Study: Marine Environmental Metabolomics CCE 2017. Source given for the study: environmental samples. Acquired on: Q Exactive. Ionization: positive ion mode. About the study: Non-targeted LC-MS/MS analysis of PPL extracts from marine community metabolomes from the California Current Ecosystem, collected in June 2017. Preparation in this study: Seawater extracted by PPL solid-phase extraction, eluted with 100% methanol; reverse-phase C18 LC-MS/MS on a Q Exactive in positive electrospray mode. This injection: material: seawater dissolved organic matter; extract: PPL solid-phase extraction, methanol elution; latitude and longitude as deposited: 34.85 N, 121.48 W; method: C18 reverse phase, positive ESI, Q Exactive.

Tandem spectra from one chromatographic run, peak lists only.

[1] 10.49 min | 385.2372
productMz <- c(385.2372, 169.0862, 93.0700, 367.2271, 109.1013, 324.3268, 159.1174, 107.0858, 145.1015, 211.0953, 199.1477, 151.0763, 95.0855, 229.1592, 157.1011, 173.1332, 121.1017, 133.1013, 227.1796, 131.0859, 105.0698, 211.1482, 97.1013, 95.0493, 177.1281, 97.0649, 161.0957, 161.1326, 344.1633, 123.0806, 125.0602, 143.0859, 155.0858, 353.2105, 109.0654, 311.1631)
height <- c(100, 18, 15, 14, 13, 13, 12, 12, 12, 8, 7, 7, 7, 7, 6, 6, 6, 6, 6, 6, 5, 5, 5, 5, 5, 5, 5, 5, 5, 5, 5, 5, 5, 5, 4, 4)

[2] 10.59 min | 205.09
productMz <- c(149.0236, 113.9639, 131.9744, 121.0286, 154.9904)
height <- c(100, 24, 15, 4, 4)

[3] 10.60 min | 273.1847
productMz <- c(273.1867, 255.1744, 121.1014, 159.1169, 227.1802, 107.0857, 173.1327, 171.1173, 131.0857, 213.1635, 215.1438, 157.1015, 105.0700, 95.0493, 145.1012, 199.1130, 199.1478, 81.0701, 135.0806, 231.1745, 95.0859, 197.1324, 135.1171, 143.0856, 255.2119, 123.1167, 93.0699, 133.1013, 129.0694, 119.0858, 97.1013, 123.0806, 147.1171, 175.1125, 179.1062, 149.0956)
height <- c(100, 37, 22, 19, 19, 15, 15, 14, 14, 13, 12, 12, 11, 7, 7, 7, 7, 7, 7, 7, 6, 6, 6, 5, 5, 5, 5, 5, 5, 4, 4, 4, 4, 4, 4, 4)

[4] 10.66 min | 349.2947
productMz <- c(89.0599, 133.0861, 195.1230, 85.1014, 107.0704, 177.1124, 151.0967, 349.2973)
height <- c(100, 39, 26, 18, 8, 7, 7, 5)

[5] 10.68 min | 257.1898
productMz <- c(173.1326, 131.0856, 257.1900, 135.1169, 145.1013, 133.1012, 161.1326, 215.1797, 123.0805, 105.0700, 95.0856, 201.1275, 171.1169, 159.1170, 107.0856, 119.0856, 187.1482, 183.1169, 162.1404, 157.1014, 121.1012, 125.0962, 239.1796, 229.1951, 147.1169, 199.1481, 173.0972, 93.0699, 187.1120, 137.0963, 197.1325, 185.1327, 159.0807, 156.0936, 143.0856, 109.1013)
height <- c(100, 53, 49, 45, 35, 32, 31, 26, 23, 18, 17, 17, 16, 16, 13, 12, 12, 10, 10, 10, 9, 8, 8, 8, 7, 7, 7, 6, 5, 5, 5, 5, 4, 3, 3, 3)

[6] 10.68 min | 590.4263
productMz <- c(89.0598, 133.0860, 291.2319, 121.0649, 165.0911, 177.1130, 247.2057, 573.4037, 85.1015, 87.0442, 147.0807, 149.0963, 135.0809, 447.2589, 335.2576, 447.3477, 163.1120, 209.1171)
height <- c(100, 61, 40, 25, 23, 21, 21, 15, 14, 11, 11, 9, 9, 9, 8, 4, 4, 4)

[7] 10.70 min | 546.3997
productMz <- c(89.0599, 133.0861, 144.0656, 121.0650, 291.2318, 190.0710, 130.0500, 134.0812, 403.2323, 165.0913, 177.1124, 529.3745, 247.2054, 85.1014, 149.0968, 209.1175, 135.0806, 147.0806, 87.0443, 163.1121, 335.2596, 191.1064, 116.0708, 447.3464, 93.0702)
height <- c(100, 68, 50, 41, 34, 30, 30, 28, 24, 24, 22, 20, 19, 18, 14, 13, 11, 11, 11, 10, 7, 4, 3, 3, 3)

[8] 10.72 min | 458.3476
productMz <- c(315.1801, 121.0649, 89.0598, 133.0860, 165.0913, 441.3215, 209.1175, 291.2319, 85.1013, 247.2060, 177.1128, 147.0806, 93.0698, 135.0804, 91.0544, 163.1117, 95.0855, 227.1279, 447.3473, 81.0701, 149.0964)
height <- c(100, 79, 76, 69, 50, 27, 22, 21, 20, 13, 12, 9, 9, 8, 6, 6, 4, 3, 3, 3, 3)

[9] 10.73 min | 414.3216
productMz <- c(271.1539, 121.0649, 89.0598, 165.0913, 133.0860, 85.1013, 209.1174, 93.0700, 397.2943, 396.4208, 147.0805, 177.1129, 109.1015, 183.1025, 99.0443, 291.2316, 247.2049, 95.0857, 81.0701)
height <- c(100, 73, 58, 48, 29, 26, 12, 10, 9, 8, 8, 7, 7, 4, 4, 4, 3, 3, 3)

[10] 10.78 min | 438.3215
productMz <- c(420.3112, 438.3215, 402.3009, 318.2794, 343.2640, 378.3007, 283.2420, 361.2744, 161.1327, 95.0856, 107.0856, 81.0701, 153.1275, 121.1012, 199.1482, 135.1170, 360.2899, 379.2846, 133.1012, 325.2525, 149.0965, 147.1169, 109.1014, 119.0858, 145.1015, 185.1323, 158.0818, 123.1169, 175.1484, 93.0700, 105.0698, 159.1172, 203.1431, 97.1012, 131.0855, 245.1533)
height <- c(100, 56, 46, 36, 33, 32, 31, 26, 26, 26, 24, 22, 22, 21, 19, 19, 18, 18, 17, 17, 16, 16, 15, 14, 14, 13, 13, 12, 12, 11, 11, 10, 10, 10, 10, 10)

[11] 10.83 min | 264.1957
productMz <- c(264.1960, 152.0709, 137.0473, 223.2055)
height <- c(100, 82, 22, 8)

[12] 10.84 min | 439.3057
productMz <- c(109.1014, 95.0493, 169.0863, 137.0599, 109.0650, 81.0702, 193.1591, 93.0700, 159.1170, 141.0911, 123.1169, 121.1015, 135.1171, 107.0856, 95.0856, 83.0493, 151.1120, 145.1013, 105.0700, 219.1387, 119.0859, 195.1382, 103.0391, 133.1014, 183.1175, 177.1278, 177.1635, 99.0806, 229.1230, 85.0649, 147.1173, 215.1797, 139.0757, 135.0810, 421.2997, 187.1115)
height <- c(100, 46, 38, 25, 17, 17, 16, 15, 14, 12, 12, 11, 11, 11, 10, 9, 9, 8, 6, 6, 6, 6, 6, 6, 5, 5, 5, 4, 4, 4, 4, 4, 4, 4, 3, 3)

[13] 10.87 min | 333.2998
productMz <- c(89.0598, 85.1014, 151.0967, 133.0862, 107.0706, 221.1201, 122.9783, 99.1166, 108.9952)
height <- c(100, 64, 58, 23, 7, 6, 5, 4, 4)

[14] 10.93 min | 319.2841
productMz <- c(89.0599, 151.0971, 85.1014, 133.0863, 95.0858, 113.0604, 107.0859, 107.0711, 109.1009, 185.1337, 114.0635, 121.0664)
height <- c(100, 32, 25, 13, 8, 6, 5, 5, 4, 4, 4, 3)

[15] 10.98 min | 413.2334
productMz <- c(413.2331, 301.1077, 242.0948, 188.9828)
height <- c(100, 48, 33, 16)

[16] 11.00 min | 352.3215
productMz <- c(335.2945, 95.0857, 81.0702, 109.1014, 123.1170, 352.3207, 83.0858, 317.2835, 135.1171, 121.1013, 137.1328, 107.0856, 97.1013, 93.0703, 97.0649, 173.1329, 165.1646, 149.1330, 209.1535, 195.1383, 299.2726, 151.1485, 145.1017, 223.1699, 335.2539, 153.1278, 163.1492)
height <- c(100, 66, 54, 39, 24, 22, 18, 17, 12, 10, 10, 9, 9, 9, 7, 4, 4, 4, 4, 4, 4, 4, 4, 3, 3, 3, 3)

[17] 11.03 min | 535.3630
productMz <- c(467.3177, 121.1014, 449.3054, 109.1015, 299.2014, 149.0963, 107.0858, 93.0702, 431.2952, 119.0858, 245.1539, 81.0701, 83.0496, 271.2059, 257.1544, 95.0855, 421.3105, 315.1948, 339.1956, 145.1010, 485.3220, 157.1016, 163.1128, 409.2735, 403.3028, 327.1974, 395.2581, 161.0962, 219.1382, 121.0650, 125.0959, 325.2190, 341.2121, 439.3210, 365.2498, 133.1014)
height <- c(100, 93, 72, 52, 51, 38, 34, 32, 31, 24, 21, 19, 11, 11, 11, 10, 10, 9, 8, 8, 7, 7, 7, 7, 7, 7, 7, 7, 7, 7, 6, 6, 6, 6, 6, 6)

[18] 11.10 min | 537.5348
productMz <- c(282.2791, 281.2952, 299.3055, 537.5351)
height <- c(100, 29, 19, 6)

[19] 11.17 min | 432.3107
productMz <- c(414.3010, 432.3114, 396.2905, 109.1014, 147.0807, 98.0967, 179.1433, 119.0857, 151.1119, 192.1383, 121.1013, 149.0964, 133.1013, 95.0492, 149.1326, 135.1172, 231.1754, 213.1637, 159.1171, 107.0855, 113.0598, 93.0701, 320.2567, 163.1118, 83.0494, 189.1636, 147.1170, 99.0801, 165.1274, 193.1227, 95.0855, 81.0701, 161.1326, 187.1480, 189.0910, 161.0963)
height <- c(100, 72, 26, 17, 15, 14, 13, 12, 12, 10, 10, 10, 10, 10, 9, 9, 8, 8, 8, 7, 7, 7, 7, 7, 7, 6, 6, 6, 6, 6, 6, 5, 5, 5, 5, 5)

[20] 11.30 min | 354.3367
productMz <- c(97.1013, 95.0856, 83.0858, 81.0702, 319.3001, 103.0754, 109.1014, 111.1170, 121.1013, 301.2889, 123.1170, 336.3263, 95.0161, 107.0855, 133.1013, 135.1169, 147.1168, 125.1328, 93.0699, 119.0859, 111.0804, 85.1020, 313.2908, 149.1329, 131.0887, 151.1483, 161.1331, 212.2023, 114.0921, 203.1792, 139.1117, 105.0704, 91.0546, 79.0215, 137.1326, 175.1484)
height <- c(100, 89, 80, 60, 53, 47, 41, 30, 30, 28, 26, 25, 25, 24, 23, 14, 13, 12, 11, 11, 10, 9, 9, 8, 8, 8, 8, 8, 7, 7, 7, 7, 7, 7, 7, 7)

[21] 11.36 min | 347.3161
productMz <- c(89.0599, 151.0969, 133.0863, 85.1012, 107.0703)
height <- c(100, 27, 19, 14, 9)

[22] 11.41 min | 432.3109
productMz <- c(414.3008, 432.3122, 109.1013, 396.2910, 147.0809, 151.1119, 107.0858, 98.0966, 121.1016, 149.1330, 149.0966, 95.0493, 93.0701, 179.1436, 119.0856, 95.0856, 135.1170, 133.1017, 159.1174, 163.1120, 192.1382, 145.1016, 223.1702, 291.2314, 105.0701, 175.1485, 161.0963, 320.2581, 205.1577, 161.1327, 109.0650, 81.0702, 113.0600, 187.1484, 99.0807, 137.0962)
height <- c(100, 65, 25, 25, 21, 20, 17, 17, 15, 14, 14, 13, 13, 12, 12, 11, 11, 10, 10, 9, 9, 9, 9, 9, 8, 8, 8, 8, 6, 5, 5, 5, 5, 5, 5, 4)

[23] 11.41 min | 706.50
productMz <- c(495.2666, 607.3924, 439.2039, 551.3290, 663.4554, 383.1417, 327.0784)
height <- c(100, 64, 60, 54, 37, 36, 16)

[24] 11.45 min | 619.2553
productMz <- c(619.2565, 587.2328, 483.2178, 543.2400, 527.2087, 546.2266, 455.2210, 511.2130, 94.9323, 515.2439, 447.5389, 323.1015, 487.2105, 430.9202, 272.7272, 399.7548, 379.9334)
height <- c(100, 25, 16, 7, 6, 5, 5, 4, 4, 4, 4, 4, 4, 4, 3, 3, 3)

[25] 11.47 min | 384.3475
productMz <- c(338.3417, 321.3162, 83.0858, 97.1014, 303.3036, 95.0858, 135.1168, 81.0702, 111.1170, 149.1328, 109.1013, 121.1014, 123.1173, 114.0915, 100.0757, 163.1486, 125.0965, 93.0701, 128.1073, 85.1014, 97.0651, 111.0804, 198.1861)
height <- c(100, 28, 24, 23, 22, 18, 16, 16, 12, 12, 11, 10, 9, 8, 8, 5, 5, 4, 4, 4, 4, 4, 3)

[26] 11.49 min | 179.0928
productMz <- c(137.0825, 95.0605, 179.0933, 120.0560, 96.0557)
height <- c(100, 23, 17, 6, 4)

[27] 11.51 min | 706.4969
productMz <- c(495.2668, 607.3926, 551.3295, 439.2041, 663.4551, 383.1417, 327.0786)
height <- c(100, 72, 58, 54, 45, 28, 11)

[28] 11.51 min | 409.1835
productMz <- c(172.1158, 116.0530, 204.0874)
height <- c(100, 86, 28)

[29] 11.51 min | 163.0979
productMz <- c(122.0715, 163.0981, 81.0450, 82.0528, 123.0792, 140.0820, 136.0871, 95.0605, 98.0714, 97.0764, 79.0294, 120.0556, 121.0762)
height <- c(100, 84, 41, 32, 30, 28, 28, 9, 7, 5, 4, 3, 3)

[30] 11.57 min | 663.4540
productMz <- c(495.2665, 439.2036, 551.3297, 383.1418, 327.0780, 607.3946, 663.4584)
height <- c(100, 78, 57, 54, 37, 33, 11)

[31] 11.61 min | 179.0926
productMz <- c(137.0824, 95.0605, 179.0932, 120.0559, 96.0556, 110.0714, 161.0828)
height <- c(100, 22, 16, 6, 3, 3, 3)

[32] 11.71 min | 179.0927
productMz <- c(137.0824, 95.0605, 179.0930, 120.0558, 96.0556, 110.0716)
height <- c(100, 20, 18, 6, 3, 3)

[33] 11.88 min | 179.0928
productMz <- c(137.0824, 95.0605, 179.0932, 120.0558, 96.0557, 110.0714)
height <- c(100, 22, 17, 6, 4, 3)

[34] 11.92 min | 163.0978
productMz <- c(122.0714, 163.0980, 81.0450, 82.0527, 136.0871, 123.0792, 140.0820, 95.0604, 98.0712, 97.0761, 79.0293, 120.0557, 121.0763)
height <- c(100, 76, 39, 33, 33, 28, 24, 11, 6, 6, 4, 3, 3)

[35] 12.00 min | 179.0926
productMz <- c(137.0823, 95.0605, 179.0931, 120.0556, 96.0556, 161.0827, 110.0716)
height <- c(100, 25, 18, 6, 4, 4, 3)

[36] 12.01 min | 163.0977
productMz <- c(122.0714, 163.0980, 81.0449, 82.0528, 136.0870, 123.0792, 140.0820, 95.0604, 98.0714, 97.0761, 79.0293)
height <- c(100, 78, 34, 33, 31, 29, 22, 11, 6, 5, 4)

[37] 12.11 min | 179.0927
productMz <- c(137.0824, 95.0605, 179.0931, 120.0557, 138.0666, 96.0557, 161.0829)
height <- c(100, 21, 18, 4, 3, 3, 3)

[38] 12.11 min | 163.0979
productMz <- c(122.0715, 163.0981, 136.0872, 81.0450, 82.0528, 123.0793, 140.0821, 95.0605, 97.0762, 98.0714, 79.0295, 121.0760)
height <- c(100, 83, 37, 34, 33, 31, 25, 11, 5, 5, 4, 3)

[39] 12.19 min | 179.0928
productMz <- c(137.0824, 95.0605, 179.0932, 120.0557, 96.0558, 161.0823, 110.0715)
height <- c(100, 24, 17, 6, 4, 4, 3)

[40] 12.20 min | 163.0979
productMz <- c(122.0715, 163.0981, 82.0528, 81.0450, 136.0872, 123.0792, 140.0820, 95.0605, 97.0761, 98.0714, 79.0293)
height <- c(100, 80, 37, 37, 32, 25, 19, 12, 6, 6, 5)
